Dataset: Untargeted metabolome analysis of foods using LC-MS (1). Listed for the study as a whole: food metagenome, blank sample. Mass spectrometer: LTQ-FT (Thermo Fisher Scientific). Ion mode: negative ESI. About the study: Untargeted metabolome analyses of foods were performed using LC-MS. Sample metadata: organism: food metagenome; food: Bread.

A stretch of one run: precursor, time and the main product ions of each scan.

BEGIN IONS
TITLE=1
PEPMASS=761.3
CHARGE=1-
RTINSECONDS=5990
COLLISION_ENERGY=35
255.3 13
265.2 35
283.3 7
409.4 7
425.2 100
484.7 19
485.3 10
545.1 44
597.3 13
673.4 51
674.3 19
700.0 9
701.7 10
743.5 6
END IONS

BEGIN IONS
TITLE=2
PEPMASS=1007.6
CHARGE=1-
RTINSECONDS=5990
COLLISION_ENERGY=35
293.3 6
311.4 42
397.2 100
415.3 42
573.4 7
677.2 52
690.8 8
691.4 20
971.4 83
END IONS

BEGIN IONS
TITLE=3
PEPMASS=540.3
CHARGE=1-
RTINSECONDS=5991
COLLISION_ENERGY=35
480.3 100
END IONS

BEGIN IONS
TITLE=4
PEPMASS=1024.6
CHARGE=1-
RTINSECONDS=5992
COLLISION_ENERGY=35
429.3 10
480.3 4
529.2 100
730.3 7
745.8 6
922.1 5
924.3 9
986.3 4
END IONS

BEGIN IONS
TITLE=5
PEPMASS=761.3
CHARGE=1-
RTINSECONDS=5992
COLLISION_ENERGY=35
255.4 13
265.2 31
417.2 5
425.3 100
477.5 10
485.1 13
537.3 5
545.1 33
597.3 22
673.5 36
674.4 13
701.7 11
742.4 5
END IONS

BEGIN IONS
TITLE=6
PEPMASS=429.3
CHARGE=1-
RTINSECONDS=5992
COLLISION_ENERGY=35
201.1 7
255.4 100
263.3 14
281.5 10
320.5 15
339.4 16
341.4 21
357.0 32
382.0 20
385.4 39
386.6 11
410.3 10
411.6 44
413.9 17
END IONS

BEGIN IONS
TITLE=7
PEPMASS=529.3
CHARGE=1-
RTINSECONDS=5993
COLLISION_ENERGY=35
429.2 5
430.1 10
431.2 22
480.5 32
481.3 100
496.4 4
END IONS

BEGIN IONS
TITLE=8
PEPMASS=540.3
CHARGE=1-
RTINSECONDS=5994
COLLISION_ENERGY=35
480.3 100
END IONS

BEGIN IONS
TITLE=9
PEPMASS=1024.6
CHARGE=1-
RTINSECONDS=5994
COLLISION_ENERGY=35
403.2 8
415.5 5
421.4 23
429.2 10
447.3 5
529.2 100
600.2 9
673.2 9
694.9 5
750.4 6
762.4 6
856.5 22
924.2 38
988.5 13
END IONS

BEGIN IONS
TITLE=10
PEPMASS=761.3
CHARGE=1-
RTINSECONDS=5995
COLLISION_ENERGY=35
255.3 15
265.2 27
425.3 100
484.9 17
537.1 9
544.6 5
545.2 29
597.2 17
673.5 26
674.5 15
701.7 5
743.6 4
END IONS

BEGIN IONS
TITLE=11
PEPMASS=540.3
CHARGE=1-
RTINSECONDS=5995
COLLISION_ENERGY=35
480.3 100
481.3 64
END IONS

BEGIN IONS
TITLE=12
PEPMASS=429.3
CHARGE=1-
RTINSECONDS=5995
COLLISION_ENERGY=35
176.0 7
255.2 100
301.1 17
314.4 10
337.4 26
339.1 12
340.6 10
341.4 27
367.3 14
385.3 41
387.9 12
393.3 14
411.1 34
413.2 15
END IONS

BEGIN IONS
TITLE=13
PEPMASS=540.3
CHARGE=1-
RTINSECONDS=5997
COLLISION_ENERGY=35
480.3 100
481.3 68
END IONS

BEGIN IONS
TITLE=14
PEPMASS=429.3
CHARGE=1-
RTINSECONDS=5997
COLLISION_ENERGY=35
167.2 10
209.2 22
234.4 13
255.3 100
292.3 18
337.3 11
339.4 34
341.5 23
357.5 12
393.2 21
410.3 11
411.3 23
413.2 20
414.2 16
END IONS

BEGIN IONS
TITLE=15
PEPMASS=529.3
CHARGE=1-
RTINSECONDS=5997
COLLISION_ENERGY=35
429.1 5
430.3 16
431.3 25
480.5 21
481.3 100
496.3 10
END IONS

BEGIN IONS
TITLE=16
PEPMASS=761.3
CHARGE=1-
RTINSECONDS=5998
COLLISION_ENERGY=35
279.3 7
425.2 61
426.3 100
484.7 8
486.3 11
544.9 12
546.1 49
597.4 11
598.3 30
672.3 5
674.5 32
675.7 6
701.6 83
744.3 11
END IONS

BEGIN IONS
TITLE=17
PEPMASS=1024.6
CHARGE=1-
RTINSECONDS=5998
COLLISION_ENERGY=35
397.0 18
429.0 69
469.7 47
529.3 90
658.8 41
722.6 50
748.3 34
926.5 78
938.6 70
1007.6 100
END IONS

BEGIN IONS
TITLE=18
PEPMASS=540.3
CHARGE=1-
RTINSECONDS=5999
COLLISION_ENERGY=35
480.3 100
481.3 46
END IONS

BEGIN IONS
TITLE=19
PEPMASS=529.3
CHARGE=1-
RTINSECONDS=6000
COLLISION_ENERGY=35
429.1 4
430.3 11
431.2 24
480.4 15
481.3 100
496.1 6
END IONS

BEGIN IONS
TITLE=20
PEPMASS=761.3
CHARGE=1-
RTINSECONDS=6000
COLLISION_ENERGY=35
255.2 18
256.4 15
425.2 49
426.2 100
484.8 21
486.0 22
538.2 25
545.4 24
546.2 28
598.2 12
674.5 18
701.6 94
702.6 19
747.8 13
END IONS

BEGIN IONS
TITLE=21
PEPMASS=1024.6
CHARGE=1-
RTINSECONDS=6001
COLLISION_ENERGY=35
309.7 15
430.1 54
480.3 8
481.6 16
530.2 100
531.1 36
660.6 8
744.4 49
748.5 50
764.7 10
799.1 23
859.4 14
982.6 12
990.4 15
END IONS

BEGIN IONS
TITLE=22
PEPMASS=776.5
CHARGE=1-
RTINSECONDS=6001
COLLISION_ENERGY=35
716.5 100
END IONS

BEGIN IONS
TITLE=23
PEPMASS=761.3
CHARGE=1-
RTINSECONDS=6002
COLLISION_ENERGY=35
255.3 15
256.4 9
265.3 11
425.3 53
426.3 100
484.9 9
545.2 17
546.1 26
598.1 23
642.0 11
674.5 36
701.6 77
702.6 9
744.9 8
END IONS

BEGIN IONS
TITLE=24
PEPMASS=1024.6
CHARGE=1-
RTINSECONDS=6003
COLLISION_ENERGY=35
399.4 25
530.4 59
600.6 33
674.4 30
678.4 100
711.9 24
732.5 19
752.1 35
782.6 23
END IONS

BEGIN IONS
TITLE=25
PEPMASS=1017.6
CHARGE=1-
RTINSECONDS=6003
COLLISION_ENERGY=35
357.0 41
397.1 11
703.9 24
723.7 30
745.3 13
761.7 24
773.8 7
810.6 6
900.7 38
973.2 61
981.5 14
996.8 26
999.8 100
END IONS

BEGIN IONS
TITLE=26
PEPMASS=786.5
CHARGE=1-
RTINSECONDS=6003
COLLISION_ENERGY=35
283.4 7
415.3 7
419.4 18
420.3 4
437.3 5
456.2 11
457.2 8
699.5 100
700.5 52
END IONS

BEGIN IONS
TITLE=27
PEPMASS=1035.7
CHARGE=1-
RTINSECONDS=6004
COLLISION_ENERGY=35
480.7 22
507.6 30
721.3 100
777.2 34
806.1 56
843.2 60
1003.5 20
END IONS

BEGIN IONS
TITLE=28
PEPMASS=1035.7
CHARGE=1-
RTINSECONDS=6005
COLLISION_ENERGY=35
317.1 43
431.0 55
763.6 73
768.0 100
861.7 91
997.3 31
END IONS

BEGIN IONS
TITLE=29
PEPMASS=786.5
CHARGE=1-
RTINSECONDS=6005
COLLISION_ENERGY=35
283.3 5
419.4 19
420.3 5
437.3 7
456.2 8
457.2 5
699.5 100
700.5 52
END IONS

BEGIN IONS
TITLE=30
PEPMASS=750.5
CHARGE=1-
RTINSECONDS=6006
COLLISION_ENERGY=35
690.4 100
END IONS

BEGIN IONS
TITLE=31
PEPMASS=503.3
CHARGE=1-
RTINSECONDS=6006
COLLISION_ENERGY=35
172.9 6
255.3 100
399.2 11
403.1 7
415.2 5
425.3 12
443.3 63
468.3 14
END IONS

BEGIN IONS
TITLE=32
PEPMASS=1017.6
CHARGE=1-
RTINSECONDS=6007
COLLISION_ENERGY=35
558.5 35
569.1 36
581.4 71
608.4 34
702.7 82
770.0 42
832.2 41
836.8 65
865.5 85
918.0 57
926.9 100
957.7 64
981.3 29
999.0 77
END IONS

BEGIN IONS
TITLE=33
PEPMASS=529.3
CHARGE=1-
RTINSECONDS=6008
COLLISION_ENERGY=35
429.3 100
END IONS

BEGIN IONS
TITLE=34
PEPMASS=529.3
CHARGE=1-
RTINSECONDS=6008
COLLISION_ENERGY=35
429.2 99
430.3 10
480.3 100
END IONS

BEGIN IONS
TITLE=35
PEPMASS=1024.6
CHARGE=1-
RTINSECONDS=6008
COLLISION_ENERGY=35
297.1 16
325.4 8
429.4 12
481.2 15
529.8 100
712.5 16
751.4 39
895.7 21
909.5 20
925.6 49
966.5 11
979.6 6
1004.8 29
1007.8 15
END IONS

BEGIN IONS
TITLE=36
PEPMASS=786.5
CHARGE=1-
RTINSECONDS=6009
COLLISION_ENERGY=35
283.3 6
415.4 4
419.4 15
437.3 5
456.2 11
698.8 4
699.4 100
END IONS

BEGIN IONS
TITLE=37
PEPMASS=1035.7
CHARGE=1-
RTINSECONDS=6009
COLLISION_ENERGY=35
493.5 100
675.8 69
717.4 94
874.6 36
1001.5 50
1017.6 76
END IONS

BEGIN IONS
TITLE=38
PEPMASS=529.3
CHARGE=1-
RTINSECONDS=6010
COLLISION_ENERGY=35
281.4 6
429.2 100
END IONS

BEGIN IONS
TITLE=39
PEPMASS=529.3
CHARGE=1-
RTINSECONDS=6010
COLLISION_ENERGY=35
429.2 18
430.2 9
480.4 100
END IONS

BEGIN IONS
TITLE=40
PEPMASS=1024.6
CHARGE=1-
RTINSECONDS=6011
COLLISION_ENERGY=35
384.2 100
397.2 24
429.0 20
529.6 59
530.3 20
641.3 47
689.7 46
759.4 92
777.1 38
872.8 31
953.8 63
969.8 48
971.3 52
1004.2 50
END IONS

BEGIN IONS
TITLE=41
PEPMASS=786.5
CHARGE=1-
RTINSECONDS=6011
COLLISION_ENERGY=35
283.4 6
417.4 4
419.3 18
456.3 10
699.4 100
END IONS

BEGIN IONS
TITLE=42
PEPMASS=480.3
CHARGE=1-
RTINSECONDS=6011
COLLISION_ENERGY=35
255.3 100
END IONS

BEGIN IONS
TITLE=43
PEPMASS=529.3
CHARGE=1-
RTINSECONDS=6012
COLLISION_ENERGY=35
429.2 16
480.3 100
END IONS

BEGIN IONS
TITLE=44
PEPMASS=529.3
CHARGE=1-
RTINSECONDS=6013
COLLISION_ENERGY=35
281.3 11
429.2 100
END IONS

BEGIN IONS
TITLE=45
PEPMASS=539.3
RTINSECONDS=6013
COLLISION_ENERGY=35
255.3 23
279.5 16
357.3 27
437.8 28
465.0 15
479.4 45
493.3 39
495.5 21
501.3 17
503.3 38
511.5 40
519.7 28
521.3 100
522.2 24
END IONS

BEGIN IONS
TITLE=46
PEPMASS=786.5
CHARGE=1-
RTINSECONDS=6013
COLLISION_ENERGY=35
283.4 7
415.3 4
419.3 13
456.3 8
699.4 100
END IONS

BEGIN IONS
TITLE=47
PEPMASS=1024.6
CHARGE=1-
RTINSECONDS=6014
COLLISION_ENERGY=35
299.3 42
309.5 32
365.4 29
429.3 39
529.1 70
647.5 32
659.4 19
726.1 33
739.7 58
757.6 36
799.6 87
871.5 95
954.1 100
1007.1 77
END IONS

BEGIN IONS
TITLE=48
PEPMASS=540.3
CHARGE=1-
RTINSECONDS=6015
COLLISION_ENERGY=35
480.3 100
END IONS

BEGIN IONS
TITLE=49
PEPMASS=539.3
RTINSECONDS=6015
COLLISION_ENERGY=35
295.3 20
367.2 18
429.1 35
449.3 20
477.8 17
479.5 21
480.3 18
493.5 24
494.7 29
495.5 36
502.6 42
503.4 89
520.9 48
521.6 100
END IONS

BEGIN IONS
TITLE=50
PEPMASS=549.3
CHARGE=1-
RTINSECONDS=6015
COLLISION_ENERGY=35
255.3 100
328.8 4
429.2 6
502.4 8
503.0 55
END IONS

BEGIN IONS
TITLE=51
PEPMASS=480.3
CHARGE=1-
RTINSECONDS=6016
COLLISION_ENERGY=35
255.2 100
END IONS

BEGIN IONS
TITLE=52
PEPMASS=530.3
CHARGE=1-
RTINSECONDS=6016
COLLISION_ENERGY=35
480.3 100
481.3 52
482.3 14
END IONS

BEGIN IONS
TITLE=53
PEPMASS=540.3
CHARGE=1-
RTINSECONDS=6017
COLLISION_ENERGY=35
480.3 100
END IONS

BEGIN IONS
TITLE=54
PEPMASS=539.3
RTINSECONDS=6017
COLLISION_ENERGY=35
255.1 36
357.3 18
437.4 13
465.6 11
477.4 15
479.4 23
481.2 16
493.2 12
494.6 14
495.4 27
501.2 24
503.1 41
520.4 13
521.5 100
END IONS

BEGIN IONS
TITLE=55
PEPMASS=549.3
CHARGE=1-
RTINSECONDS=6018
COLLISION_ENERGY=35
255.2 100
429.1 10
503.0 67
END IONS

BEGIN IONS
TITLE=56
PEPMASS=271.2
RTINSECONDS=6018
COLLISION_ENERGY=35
225.2 100
END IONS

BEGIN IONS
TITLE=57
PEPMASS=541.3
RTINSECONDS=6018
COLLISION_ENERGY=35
480.3 100
END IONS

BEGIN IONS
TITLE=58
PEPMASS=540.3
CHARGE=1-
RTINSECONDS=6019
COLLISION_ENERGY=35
480.3 100
END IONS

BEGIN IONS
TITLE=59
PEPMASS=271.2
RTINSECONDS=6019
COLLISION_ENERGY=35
225.2 100
253.2 4
END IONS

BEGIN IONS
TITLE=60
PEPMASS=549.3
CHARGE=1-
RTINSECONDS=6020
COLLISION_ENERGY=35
255.2 100
429.1 7
503.0 70
END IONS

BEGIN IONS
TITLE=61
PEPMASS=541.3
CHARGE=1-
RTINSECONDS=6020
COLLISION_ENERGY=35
480.3 100
481.3 6
END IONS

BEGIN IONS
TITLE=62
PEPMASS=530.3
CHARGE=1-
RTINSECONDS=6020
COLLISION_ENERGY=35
480.4 100
481.3 51
482.4 13
END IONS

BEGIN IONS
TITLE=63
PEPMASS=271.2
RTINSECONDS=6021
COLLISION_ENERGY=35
225.2 100
END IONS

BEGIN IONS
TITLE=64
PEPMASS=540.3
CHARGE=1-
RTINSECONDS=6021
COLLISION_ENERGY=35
480.3 100
481.3 4
END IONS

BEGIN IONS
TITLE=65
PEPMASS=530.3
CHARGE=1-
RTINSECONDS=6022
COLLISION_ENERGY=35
480.4 100
481.3 42
482.4 14
END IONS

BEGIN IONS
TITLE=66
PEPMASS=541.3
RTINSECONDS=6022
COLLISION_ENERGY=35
480.3 100
END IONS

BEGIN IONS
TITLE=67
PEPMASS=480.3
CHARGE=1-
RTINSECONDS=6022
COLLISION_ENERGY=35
255.3 100
END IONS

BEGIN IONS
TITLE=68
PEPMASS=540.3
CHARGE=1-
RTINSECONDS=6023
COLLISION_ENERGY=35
480.3 100
END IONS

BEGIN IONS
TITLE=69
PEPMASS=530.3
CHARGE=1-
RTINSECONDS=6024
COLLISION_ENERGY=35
480.3 100
481.4 68
END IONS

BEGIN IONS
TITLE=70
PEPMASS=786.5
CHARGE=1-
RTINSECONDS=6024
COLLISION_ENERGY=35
279.2 5
283.4 8
415.4 6
417.4 5
419.3 16
420.4 10
437.3 4
699.5 85
700.4 100
END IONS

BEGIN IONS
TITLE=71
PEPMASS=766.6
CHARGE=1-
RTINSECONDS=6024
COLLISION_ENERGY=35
225.3 8
255.5 41
271.2 100
303.3 34
480.4 81
506.3 5
707.5 9
716.5 43
END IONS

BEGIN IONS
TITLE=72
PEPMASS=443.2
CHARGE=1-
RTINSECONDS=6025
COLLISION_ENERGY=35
217.2 16
255.1 19
293.2 24
353.4 70
355.4 23
370.5 15
387.4 100
389.5 48
399.3 27
407.4 85
415.4 26
424.4 38
425.3 68
427.0 16
END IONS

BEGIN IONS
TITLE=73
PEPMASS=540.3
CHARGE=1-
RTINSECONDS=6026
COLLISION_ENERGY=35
480.3 100
END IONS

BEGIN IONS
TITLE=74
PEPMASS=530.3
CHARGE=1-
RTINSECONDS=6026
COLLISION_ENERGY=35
480.3 100
481.3 42
END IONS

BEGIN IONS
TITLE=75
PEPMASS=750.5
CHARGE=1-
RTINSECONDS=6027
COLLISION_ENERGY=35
300.3 4
498.5 8
521.2 6
631.6 5
690.5 100
703.9 5
732.7 5
END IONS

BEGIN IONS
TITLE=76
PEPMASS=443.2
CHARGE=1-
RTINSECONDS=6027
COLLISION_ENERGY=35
292.7 19
337.2 20
353.4 29
355.4 15
370.8 29
382.3 20
387.5 100
388.5 15
397.7 19
398.9 19
403.1 14
407.2 70
424.4 61
425.3 59
END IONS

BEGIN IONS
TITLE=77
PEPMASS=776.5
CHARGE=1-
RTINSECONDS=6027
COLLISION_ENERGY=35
281.3 5
689.6 5
716.5 100
718.3 4
740.6 5
758.4 9
END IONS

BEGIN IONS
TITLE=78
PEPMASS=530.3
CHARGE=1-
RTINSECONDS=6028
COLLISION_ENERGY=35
480.3 100
481.3 28
END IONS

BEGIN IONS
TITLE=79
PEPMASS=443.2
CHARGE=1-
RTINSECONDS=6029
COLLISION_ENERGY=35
167.0 21
179.1 22
337.5 20
353.3 80
381.1 21
382.2 26
387.3 100
388.7 51
398.4 27
399.4 25
406.8 21
407.4 57
424.5 52
425.4 35
END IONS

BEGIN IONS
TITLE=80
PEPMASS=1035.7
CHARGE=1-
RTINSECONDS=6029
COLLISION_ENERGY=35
475.3 26
539.3 39
586.6 27
620.0 38
658.8 76
900.9 21
917.7 100
971.3 49
976.4 61
991.7 48
1018.0 30
END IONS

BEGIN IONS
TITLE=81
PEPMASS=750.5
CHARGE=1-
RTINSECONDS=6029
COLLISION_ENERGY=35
255.3 9
497.2 13
579.4 5
690.4 100
691.1 7
707.1 5
714.5 8
731.8 7
735.6 8
END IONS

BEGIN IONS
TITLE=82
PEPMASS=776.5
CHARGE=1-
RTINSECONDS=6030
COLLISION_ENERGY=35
688.9 12
689.5 10
716.5 100
END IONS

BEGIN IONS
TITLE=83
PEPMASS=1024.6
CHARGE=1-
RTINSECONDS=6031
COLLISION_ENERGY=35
397.3 64
429.4 100
528.8 12
648.2 94
680.7 30
696.0 41
834.4 26
952.6 49
981.4 31
988.6 93
1005.6 77
END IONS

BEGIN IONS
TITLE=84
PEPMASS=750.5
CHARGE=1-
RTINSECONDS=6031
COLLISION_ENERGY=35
578.3 4
690.4 100
691.1 5
735.6 6
END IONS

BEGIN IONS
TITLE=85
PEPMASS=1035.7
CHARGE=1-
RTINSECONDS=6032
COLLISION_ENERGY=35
327.0 10
339.0 19
668.5 38
677.0 15
719.7 51
882.7 40
895.5 33
901.0 19
967.5 38
999.8 100
1014.8 19
1017.6 23
1018.2 46
END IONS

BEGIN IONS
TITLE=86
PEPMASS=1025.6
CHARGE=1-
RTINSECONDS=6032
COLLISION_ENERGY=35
398.3 38
504.3 29
530.5 33
675.9 49
707.1 62
710.5 50
869.5 47
947.0 100
952.9 30
968.6 51
969.2 41
980.3 54
994.5 70
1007.4 31
END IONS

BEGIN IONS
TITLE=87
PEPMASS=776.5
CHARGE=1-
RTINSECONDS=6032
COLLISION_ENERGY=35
714.9 5
716.5 100
END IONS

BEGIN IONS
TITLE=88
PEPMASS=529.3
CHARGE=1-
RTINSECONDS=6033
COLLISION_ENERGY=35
429.2 100
END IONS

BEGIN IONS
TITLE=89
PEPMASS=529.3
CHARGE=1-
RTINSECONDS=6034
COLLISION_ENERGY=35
429.2 100
430.2 14
480.3 91
END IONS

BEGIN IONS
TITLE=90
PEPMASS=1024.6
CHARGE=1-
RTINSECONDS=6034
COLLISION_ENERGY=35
397.4 64
428.6 25
529.1 51
606.4 32
652.0 77
690.3 18
814.8 45
825.6 100
924.0 57
935.9 20
971.0 31
976.6 47
988.0 82
1006.6 18
END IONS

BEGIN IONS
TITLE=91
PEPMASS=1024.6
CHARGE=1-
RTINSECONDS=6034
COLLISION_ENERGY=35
297.3 36
468.2 22
529.3 24
530.2 69
567.3 100
679.2 41
713.7 64
894.3 29
925.5 53
951.7 36
953.5 77
965.9 54
981.9 40
984.2 50
END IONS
